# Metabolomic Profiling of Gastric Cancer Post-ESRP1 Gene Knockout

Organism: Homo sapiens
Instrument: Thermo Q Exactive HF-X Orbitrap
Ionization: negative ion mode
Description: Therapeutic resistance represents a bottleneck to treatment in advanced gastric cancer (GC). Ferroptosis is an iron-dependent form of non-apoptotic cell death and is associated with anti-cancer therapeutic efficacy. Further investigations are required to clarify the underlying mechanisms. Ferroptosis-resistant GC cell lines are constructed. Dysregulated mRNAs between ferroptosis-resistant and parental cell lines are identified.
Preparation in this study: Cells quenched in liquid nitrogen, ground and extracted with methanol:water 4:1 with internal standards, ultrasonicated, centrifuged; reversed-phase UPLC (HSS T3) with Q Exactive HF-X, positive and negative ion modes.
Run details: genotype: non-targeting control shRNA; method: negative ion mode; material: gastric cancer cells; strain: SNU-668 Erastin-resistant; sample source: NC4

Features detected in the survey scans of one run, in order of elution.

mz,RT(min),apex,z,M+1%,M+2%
362.7012,7.28,5.0e5,-,-,-
240.7928,7.28,4.9e5,-,-,-
532.5816,7.28,4.9e5,-,-,-
318.7197,7.28,4.8e5,-,-,-
261.8667,7.28,4.6e5,-,-,-
374.6809,7.28,4.5e5,-,-,-
588.6170,7.28,4.4e5,-,-,-
214.8794,7.28,4.4e5,-,-,-
441.6869,7.28,4.3e5,-,-,-
439.7635,7.28,4.1e5,-,-,-
184.8308,7.28,4.0e5,-,-,-
604.5911,7.28,4.0e5,-,-,-
373.7460,7.28,3.9e5,-,-,-
594.5345,7.28,3.5e5,-,-,-
399.7025,7.28,3.5e5,-,-,-
475.6322,7.28,3.2e5,-,-,-
211.8501,7.28,3.0e5,-,-,-
286.7718,7.29,2.4e6,-,-,-
327.7675,7.29,2.0e6,-,-,-
742.5383,7.29,1.2e6,-,-,-
298.7514,7.29,1.2e6,-,-,-
193.8788,7.29,1.0e6,-,-,-
354.7863,7.29,9.5e5,-,-,-
387.7231,7.29,9.0e5,-,-,-
418.6626,7.29,7.9e5,-,-,-
343.7414,7.29,7.9e5,-,-,-
416.6653,7.29,7.4e5,-,-,-
242.7899,7.29,7.2e5,-,-,-
316.7222,7.29,7.1e5,-,-,-
119.9226,7.29,6.6e5,-,-,-
400.6913,7.29,6.3e5,-,-,-
434.6364,7.29,6.0e5,-,-,-
517.6162,7.29,5.8e5,-,-,-
490.5976,7.29,5.8e5,-,-,-
494.5917,7.29,5.5e5,-,-,-
267.8118,7.29,5.5e5,-,-,-
575.5749,7.29,5.2e5,-,-,-
359.0748,7.29,4.2e5,-,-,-
379.8079,7.29,3.5e5,-,-,-
624.4855,7.29,3.5e5,-,-,-
